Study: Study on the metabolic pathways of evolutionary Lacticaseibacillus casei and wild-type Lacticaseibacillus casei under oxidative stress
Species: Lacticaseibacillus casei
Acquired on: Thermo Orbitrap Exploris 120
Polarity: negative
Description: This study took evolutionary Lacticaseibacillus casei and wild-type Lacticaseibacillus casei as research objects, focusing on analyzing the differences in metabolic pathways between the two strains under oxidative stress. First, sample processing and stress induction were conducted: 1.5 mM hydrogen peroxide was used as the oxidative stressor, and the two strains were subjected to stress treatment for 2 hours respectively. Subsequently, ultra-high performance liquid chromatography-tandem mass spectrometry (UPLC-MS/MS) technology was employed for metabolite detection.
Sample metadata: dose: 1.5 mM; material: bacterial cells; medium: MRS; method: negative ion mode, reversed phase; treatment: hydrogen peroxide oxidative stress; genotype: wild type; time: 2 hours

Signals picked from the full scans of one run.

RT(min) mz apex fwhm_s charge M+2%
2.84 978.4279 1.5e6 2 1 13
2.84 342.1306 7.7e5 3 1 -
2.84 359.1572 7.1e5 3 1 -
2.84 964.4509 6.2e5 3 1 13
2.84 646.7622 5.5e5 2 2 -
2.84 667.3060 2.8e6 3 1 6
2.84 385.2092 5.2e5 2 - -
2.84 679.3060 4.9e5 4 1 -
2.84 561.1588 4.4e5 2 2 -
2.85 499.2524 3.5e6 2 1 4
2.85 245.1144 2.9e6 2 1 -
2.85 550.1915 2.0e6 2 2 -
2.85 651.3590 6.8e5 2 1 -
2.85 502.2157 5.4e5 3 1 -
2.85 591.2547 4.1e5 2 - -
2.85 797.8239 2.3e6 2 2 -
2.85 511.2161 1.8e6 2 1 -
2.85 640.2948 1.6e6 2 1 -
2.85 101.0244 1.6e6 55 - -
2.85 784.3490 1.2e6 2 1 14
2.85 355.1986 1.0e6 2 1 -
2.86 880.3816 1.9e6 2 1 17
2.86 834.3870 1.3e6 2 1 -
2.86 771.8061 1.3e6 3 1 -
2.86 227.1038 1.2e6 3 1 -
2.86 937.4020 7.5e5 4 - -
2.86 777.3651 6.6e5 2 1 -
2.86 331.1784 6.2e5 2 1 -
2.86 726.2355 4.3e5 2 2 -
2.86 358.1982 3.1e6 2 1 -
2.86 795.3652 2.2e6 3 1 10
2.86 696.7695 1.1e6 3 2 -
2.86 559.2371 5.3e5 3 1 -
2.86 801.3654 4.6e5 2 1 -
2.87 440.2268 1.1e6 2 - -
2.87 315.1675 1.1e6 4 1 -
2.87 625.2596 8.2e5 2 1 -
2.87 639.3114 6.7e5 2 - -
2.88 201.0881 1.5e6 2 1 -
2.88 435.2003 1.0e6 2 1 -
2.88 258.1460 7.6e5 3 - -
2.88 159.0776 4.6e5 2 - -
2.88 116.0717 4.6e5 3 - -
2.88 640.1933 3.2e6 2 2 -
2.88 430.1944 1.2e6 2 1 -
2.88 484.2413 9.1e5 2 - -
2.88 286.1773 5.7e5 2 - -
2.88 89.0267 5.4e5 1 - -
2.88 586.1305 4.2e5 2 - -
2.88 365.1596 1.3e6 2 1 37
2.88 532.2262 1.1e6 2 1 -
2.88 538.2634 5.3e5 2 - -
2.89 369.2143 2.5e6 2 1 -
2.89 302.1359 1.7e6 2 1 -
2.89 457.2308 9.1e5 2 1 -
2.89 688.2989 4.7e5 2 2 -
2.89 751.2915 4.1e5 3 - -
2.89 513.2318 1.4e6 3 1 -
2.89 341.1466 1.3e6 3 1 -
2.89 637.2954 7.6e5 3 1 -
2.89 359.1572 6.6e5 3 1 -
2.89 941.4351 6.1e5 4 1 25
2.89 316.1516 5.2e5 3 - -
2.90 485.2368 2.6e6 2 1 -
2.90 341.1829 1.4e6 3 1 -
2.90 890.4503 1.1e6 3 1 -
2.90 374.1569 8.2e5 2 1 -
2.90 699.2765 5.9e5 2 2 -
2.90 274.1410 2.6e6 2 1 -
2.90 582.3253 1.8e6 3 1 7
2.90 580.2744 1.4e6 2 1 -
2.90 582.2893 1.2e6 2 1 -
2.90 389.0727 9.2e5 2 1 -
2.90 584.2561 8.6e5 2 2 -
2.90 445.1940 7.5e5 2 - -
2.90 386.2044 7.4e5 2 1 -
2.90 866.4027 4.7e5 2 1 -
2.90 491.2364 4.5e5 2 - -
2.91 568.2743 1.5e6 2 1 -
2.91 881.3651 1.1e6 3 1 19
2.91 344.1827 6.2e5 2 - -
2.91 854.3684 5.8e5 4 - -
2.91 131.0350 5.7e5 77 - -
2.91 767.3344 5.1e5 4 - -
2.91 722.3961 2.0e6 2 1 -
2.91 318.1671 5.1e5 3 - -
2.92 217.1194 2.1e6 2 1 -
2.92 909.3782 1.4e6 2 1 22
2.92 695.3003 1.0e6 3 1 -
2.92 728.3417 6.5e5 2 2 -
2.92 332.1464 1.8e6 2 1 -
2.92 570.2533 1.2e6 2 1 -
2.92 330.1673 1.0e6 2 - -
2.92 657.2856 8.2e5 2 1 -
2.92 357.2507 8.1e5 2 - -
2.92 487.2150 6.2e5 2 - -
2.92 310.1773 5.0e5 2 - -
2.92 320.1019 4.5e5 2 - -
2.93 75.0087 3.3e6 2 - -
2.93 330.2035 1.2e6 2 - -
2.93 371.1936 9.2e5 3 - -
2.93 538.2275 7.4e5 2 - -
2.93 455.2261 6.5e5 2 - -
2.93 502.2328 6.3e5 2 - -
2.93 326.1360 5.2e5 2 - -
2.93 752.3226 2.3e6 2 1 -
2.93 424.1837 1.6e6 2 1 -
2.93 853.3702 1.0e6 3 - -
2.93 710.3122 8.2e5 3 1 -
2.93 493.2420 7.9e5 2 1 -
2.93 281.0814 6.9e5 2 - -
2.93 284.1617 6.7e5 11 - -
2.93 976.4394 6.0e5 2 2 -
2.93 586.2479 5.7e5 2 - -
2.93 825.3308 5.4e5 2 2 -
2.93 349.1502 4.3e5 2 - -
2.94 416.1311 1.4e6 10 - -
2.94 517.2267 2.2e6 1 1 -
2.94 497.2730 1.4e6 2 1 -
2.94 624.2643 4.7e5 3 - -
2.94 544.2265 4.6e5 2 1 -
2.94 470.2261 4.6e5 2 - -
2.94 304.1304 4.1e5 2 - -
2.94 686.3009 4.1e5 2 - -
2.95 688.3526 1.0e6 2 1 -
2.95 662.1882 7.9e5 2 2 -
2.95 611.2327 6.5e5 2 1 -
2.95 75.0087 3.2e6 2 - -
2.95 508.1689 1.8e6 2 1 -
2.95 365.1467 1.1e6 3 1 -
2.95 610.3312 5.9e5 3 1 -
2.95 625.3005 5.0e5 4 1 -
2.95 378.1790 5.0e5 2 - -
2.95 605.2585 4.8e5 2 - -
2.95 383.2056 4.1e5 1 - -
2.96 712.3278 3.0e6 2 1 6
2.96 300.1567 1.3e6 2 1 -
2.96 651.3480 4.8e5 2 1 -
2.96 227.1039 2.8e6 2 1 -
2.96 349.0806 2.5e6 2 1 -
2.96 398.2046 1.1e6 2 1 -
2.96 767.8419 7.5e5 3 2 -
2.96 796.3674 7.1e5 4 - -
2.96 600.2099 6.8e5 2 2 -
2.96 749.3131 5.0e5 3 1 -
2.97 373.1729 1.9e6 3 1 -
2.97 316.1516 1.8e6 3 1 -
2.97 288.1567 1.5e6 2 1 -
2.97 624.3002 1.2e6 4 - -
2.97 576.2349 1.0e6 2 1 -
2.97 754.3200 7.9e5 2 2 -
2.97 331.1622 5.3e5 2 - -
2.97 412.1842 4.9e5 3 - -
2.97 321.1093 4.4e5 2 - -
2.97 443.2273 4.4e5 2 - -
2.97 578.6890 1.8e6 2 - -
2.97 364.1281 5.1e5 2 - -
2.97 330.2036 2.1e6 2 1 -
2.97 765.3549 1.2e6 2 1 -
2.97 833.3822 8.5e5 2 1 -
2.97 759.8286 5.9e5 2 2 -
2.97 431.1785 4.4e5 4 - -
2.98 586.2847 3.2e6 2 1 6
2.98 399.1886 1.7e6 3 1 -
2.98 446.1686 1.3e6 2 1 -
2.98 628.2581 9.7e5 4 1 -
2.98 526.2636 6.9e5 3 1 -
2.98 653.3630 6.3e5 3 1 -
2.98 336.1205 4.8e5 2 - -
2.98 533.2102 7.7e5 2 1 16
2.98 802.8466 6.1e5 3 2 -
2.98 472.2049 5.9e5 3 1 -
2.98 788.3392 5.4e5 2 2 -
2.98 579.2415 4.5e5 4 - -
2.99 428.2151 3.4e6 3 1 -
2.99 570.2534 1.1e6 5 - -
2.99 318.1098 7.1e5 2 - -
2.99 584.2689 6.8e5 2 - -
2.99 676.3072 4.6e5 2 - -
2.99 358.1983 1.2e6 2 - -
2.99 708.3328 1.2e6 3 1 -
2.99 831.3572 1.0e6 3 2 -
2.99 389.0727 8.7e5 2 - -
2.99 318.1672 6.1e5 2 - -
2.99 413.1699 4.4e5 2 - -
3.00 268.1779 1.8e6 2 1 -
3.00 920.4125 1.6e6 2 1 -
3.00 710.3481 1.6e6 2 1 -
3.00 391.2086 8.4e5 3 1 -
3.00 369.2143 6.7e5 2 1 -
3.00 169.0143 5.0e5 4 - -
3.00 397.2208 4.9e5 2 - -
3.00 356.1463 2.7e6 2 1 -
3.00 773.3519 1.7e6 2 2 -
3.00 719.2998 1.1e6 3 1 -
3.00 430.1943 7.5e5 3 1 -
3.00 74.8081 5.1e5 2 - -
3.00 438.2358 4.8e5 2 - -
3.00 992.4429 4.7e5 2 1 -
3.01 754.3389 1.6e6 2 1 11
